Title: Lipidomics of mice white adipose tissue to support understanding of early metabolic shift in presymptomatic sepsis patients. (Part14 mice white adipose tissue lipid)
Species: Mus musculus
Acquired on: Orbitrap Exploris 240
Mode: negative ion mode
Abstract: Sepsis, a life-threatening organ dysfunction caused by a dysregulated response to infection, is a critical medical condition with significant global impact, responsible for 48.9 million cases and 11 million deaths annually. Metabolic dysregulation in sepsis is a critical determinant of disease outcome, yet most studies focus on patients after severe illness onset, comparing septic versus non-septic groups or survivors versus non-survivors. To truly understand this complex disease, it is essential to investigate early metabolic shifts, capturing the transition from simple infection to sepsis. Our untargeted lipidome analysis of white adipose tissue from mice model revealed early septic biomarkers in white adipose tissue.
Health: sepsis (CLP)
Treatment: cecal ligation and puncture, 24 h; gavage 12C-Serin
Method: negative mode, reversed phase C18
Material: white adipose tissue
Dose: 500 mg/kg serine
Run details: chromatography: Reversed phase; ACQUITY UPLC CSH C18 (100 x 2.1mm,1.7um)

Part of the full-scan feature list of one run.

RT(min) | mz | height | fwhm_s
13.14 | 493.242 | 3.2e5 | 19
13.14 | 1180.200 | 2.0e5 | 4
13.14 | 1151.188 | 1.7e5 | 5
13.14 | 858.622 | 1.7e5 | 6
13.14 | 1350.137 | 1.4e5 | 3
13.14 | 294.885 | 1.3e5 | 5
13.14 | 616.224 | 1.3e5 | 12
13.15 | 762.369 | 9.3e5 | 3
13.15 | 1119.207 | 8.8e5 | 3
13.15 | 756.335 | 6.5e5 | 4
13.15 | 235.926 | 5.6e5 | 14
13.15 | 753.473 | 4.5e5 | 3
13.15 | 339.200 | 3.8e5 | 17
13.15 | 680.515 | 3.2e5 | 3
13.15 | 1232.201 | 3.1e5 | 6
13.15 | 492.109 | 3.1e5 | 11
13.15 | 494.106 | 2.9e5 | 6
13.15 | 772.398 | 2.3e5 | 3
13.15 | 775.347 | 2.2e5 | 3
13.15 | 512.166 | 1.9e5 | 12
13.15 | 421.226 | 1.8e5 | 5
13.15 | 698.502 | 1.7e5 | 3
13.15 | 1193.096 | 1.5e5 | 3
13.15 | 796.348 | 1.4e5 | 3
13.15 | 522.195 | 1.3e5 | 5
13.15 | 671.483 | 1.2e5 | 3
13.17 | 1178.186 | 8.0e5 | 4
13.17 | 1235.143 | 5.5e5 | 4
13.17 | 1086.219 | 3.9e5 | 3
13.17 | 896.154 | 3.2e5 | 7
13.17 | 378.918 | 3.2e5 | 5
13.17 | 1146.095 | 3.1e5 | 5
13.17 | 1085.218 | 3.0e5 | 3
13.17 | 1221.186 | 2.9e5 | 3
13.17 | 1145.093 | 2.7e5 | 3
13.17 | 683.172 | 2.6e5 | 3
13.17 | 248.960 | 2.4e5 | 3
13.17 | 508.876 | 1.9e5 | 169
13.17 | 1088.220 | 1.8e5 | 3
13.17 | 343.994 | 1.5e5 | 7
13.17 | 371.901 | 1.3e5 | 8
13.17 | 377.272 | 1.3e5 | 6
13.17 | 1097.207 | 1.2e5 | 3
13.18 | 1289.171 | 2.7e5 | 2
13.18 | 1224.181 | 2.4e5 | 4
13.18 | 684.172 | 2.1e5 | 3
13.20 | 325.184 | 5.4e5 | 26
13.20 | 953.122 | 5.2e5 | 8
13.20 | 288.936 | 3.5e5 | 8
13.21 | 1100.428 | 9.6e5 | 3
13.21 | 1216.102 | 9.4e5 | 6
13.21 | 227.495 | 6.3e5 | 4
13.21 | 201.071 | 6.2e5 | 5
13.21 | 878.213 | 5.0e5 | 5
13.21 | 743.137 | 3.1e5 | 4
13.22 | 203.074 | 1.0e6 | 5
13.22 | 1238.141 | 7.2e5 | 8
13.22 | 955.121 | 6.9e5 | 4
13.22 | 298.047 | 6.1e5 | 4
13.22 | 936.112 | 5.4e5 | 12
13.22 | 1214.103 | 5.3e5 | 5
13.22 | 983.115 | 5.0e5 | 4
13.22 | 981.116 | 4.4e5 | 5
13.22 | 1144.160 | 3.9e5 | 6
13.23 | 937.109 | 6.4e5 | 5
13.23 | 803.195 | 6.0e5 | 5
13.23 | 1203.130 | 5.7e5 | 8
13.23 | 935.110 | 5.0e5 | 6
13.23 | 1241.140 | 4.6e5 | 7
13.23 | 954.123 | 4.5e5 | 7
13.23 | 1213.245 | 3.2e5 | 5
13.23 | 1212.257 | 3.1e5 | 4
13.24 | 310.931 | 3.7e5 | 31
13.24 | 440.889 | 3.7e5 | 11
13.24 | 880.529 | 2.6e5 | 3
13.25 | 874.513 | 2.1e5 | 3
13.26 | 812.542 | 7.6e5 | 5
13.26 | 653.493 | 2.7e5 | 3
13.27 | 206.973 | 1.1e6 | 23
13.27 | 249.978 | 8.1e5 | 24
13.27 | 242.943 | 7.5e5 | 35
13.27 | 1222.186 | 5.7e5 | 5
13.27 | 788.385 | 4.6e5 | 4
13.27 | 491.359 | 4.6e5 | 5
13.27 | 1221.184 | 4.0e5 | 5
13.27 | 706.530 | 2.5e5 | 3
13.27 | 770.570 | 2.3e5 | 6
13.27 | 494.106 | 1.8e5 | 13
13.27 | 1010.131 | 1.2e5 | 5
13.27 | 294.953 | 1.2e5 | 6
13.28 | 1179.186 | 6.0e5 | 3
13.28 | 1031.156 | 5.9e5 | 8
13.28 | 778.356 | 5.9e5 | 4
13.28 | 779.489 | 3.5e5 | 3
13.28 | 949.163 | 3.4e5 | 6
13.28 | 951.161 | 3.0e5 | 7
13.28 | 782.351 | 2.7e5 | 4
13.28 | 210.950 | 2.1e5 | 18
13.28 | 775.514 | 1.6e5 | 3
13.28 | 951.229 | 1.5e5 | 5
13.28 | 371.066 | 1.3e5 | 6
13.30 | 1201.123 | 1.7e5 | 7
13.30 | 225.897 | 1.6e5 | 19
13.30 | 1148.098 | 1.3e5 | 4
13.31 | 221.025 | 2.9e5 | 10
13.31 | 1212.158 | 2.6e5 | 14
13.31 | 1368.186 | 2.3e5 | 3
13.31 | 1057.224 | 1.7e5 | 5
13.31 | 1241.168 | 1.4e5 | 10
13.32 | 1289.171 | 5.3e5 | 16
13.32 | 1064.137 | 2.6e5 | 3
13.32 | 843.659 | 2.5e5 | 5
13.32 | 493.241 | 2.4e5 | 8
13.32 | 263.889 | 1.6e5 | 18
13.33 | 817.644 | 5.5e5 | 5
13.33 | 1213.156 | 3.7e5 | 25
13.33 | 1032.193 | 3.0e5 | 4
13.33 | 239.949 | 1.9e5 | 14
13.33 | 1041.201 | 1.9e5 | 8
13.33 | 1110.117 | 1.8e5 | 3
13.33 | 1040.213 | 1.5e5 | 6
13.33 | 885.632 | 1.2e5 | 4
13.34 | 377.273 | 1.4e5 | 12
13.34 | 1186.136 | 1.3e5 | 10
13.34 | 297.869 | 1.3e5 | 7
13.35 | 221.842 | 2.5e5 | 15
13.35 | 504.135 | 1.7e5 | 12
13.36 | 1240.168 | 2.4e5 | 10
13.36 | 502.137 | 2.2e5 | 17
13.36 | 341.049 | 1.6e5 | 15
13.36 | 420.841 | 1.3e5 | 17
13.37 | 219.845 | 3.3e5 | 16
13.37 | 207.837 | 2.5e5 | 19
13.37 | 261.892 | 2.1e5 | 14
13.37 | 616.224 | 1.9e5 | 16
13.37 | 1099.197 | 1.5e5 | 9
13.37 | 1098.208 | 1.2e5 | 5
13.38 | 1232.201 | 7.8e5 | 14
13.38 | 1260.134 | 2.0e5 | 5
13.38 | 229.921 | 1.7e5 | 18
13.38 | 221.889 | 1.3e5 | 5
13.38 | 257.819 | 1.3e5 | 12
13.38 | 219.892 | 1.2e5 | 15
13.38 | 817.159 | 1.2e5 | 4
13.39 | 1238.164 | 3.3e5 | 11
13.39 | 215.868 | 2.6e5 | 15
13.39 | 1350.140 | 1.3e5 | 5
13.39 | 688.588 | 1.2e5 | 3
13.40 | 1179.204 | 6.7e5 | 3
13.40 | 609.557 | 4.5e5 | 5
13.41 | 1162.218 | 6.7e5 | 3
13.41 | 1164.216 | 4.3e5 | 3
13.41 | 1242.075 | 4.2e5 | 5
13.41 | 1250.106 | 3.7e5 | 7
13.41 | 1156.187 | 3.6e5 | 10
13.41 | 873.670 | 3.1e5 | 5
13.41 | 1214.150 | 2.5e5 | 6
13.41 | 1310.071 | 2.1e5 | 13
13.41 | 1262.134 | 1.9e5 | 7
13.41 | 303.939 | 1.9e5 | 7
13.41 | 599.529 | 1.5e5 | 4
13.41 | 231.917 | 1.3e5 | 10
13.43 | 935.111 | 8.3e5 | 5
13.43 | 1152.023 | 7.5e5 | 4
13.43 | 1170.084 | 5.9e5 | 5
13.43 | 1150.025 | 5.7e5 | 3
13.43 | 1233.199 | 5.7e5 | 12
13.43 | 1181.204 | 3.8e5 | 8
13.43 | 1240.077 | 2.4e5 | 5
13.43 | 1115.059 | 2.3e5 | 5
13.43 | 626.547 | 2.1e5 | 6
13.43 | 1099.167 | 2.1e5 | 3
13.43 | 1097.158 | 1.9e5 | 3
13.43 | 217.866 | 1.6e5 | 16
13.43 | 368.889 | 1.6e5 | 8
13.43 | 1176.101 | 1.5e5 | 3
13.43 | 1122.207 | 1.3e5 | 5
13.43 | 877.200 | 1.2e5 | 4
13.44 | 1061.138 | 1.1e6 | 5
13.44 | 778.575 | 5.0e5 | 5
13.44 | 953.124 | 2.4e5 | 7
13.44 | 955.122 | 2.1e5 | 6
13.44 | 846.623 | 1.9e5 | 3
13.45 | 843.659 | 7.8e5 | 5
13.45 | 1179.188 | 6.8e5 | 3
13.45 | 743.139 | 4.3e5 | 3
13.45 | 802.575 | 3.5e5 | 4
13.45 | 911.648 | 2.3e5 | 4
13.45 | 1215.153 | 2.2e5 | 12
13.45 | 1187.143 | 1.4e5 | 8
13.46 | 1019.222 | 7.8e5 | 3
13.46 | 1078.100 | 1.8e5 | 3
13.46 | 941.204 | 1.5e5 | 3
13.47 | 995.259 | 7.3e5 | 3
13.47 | 299.002 | 1.3e5 | 18
13.48 | 239.903 | 1.3e5 | 7
13.49 | 316.948 | 2.1e5 | 13
13.49 | 1302.041 | 1.7e5 | 15
13.49 | 259.934 | 1.6e5 | 11
13.50 | 1152.190 | 7.3e5 | 5
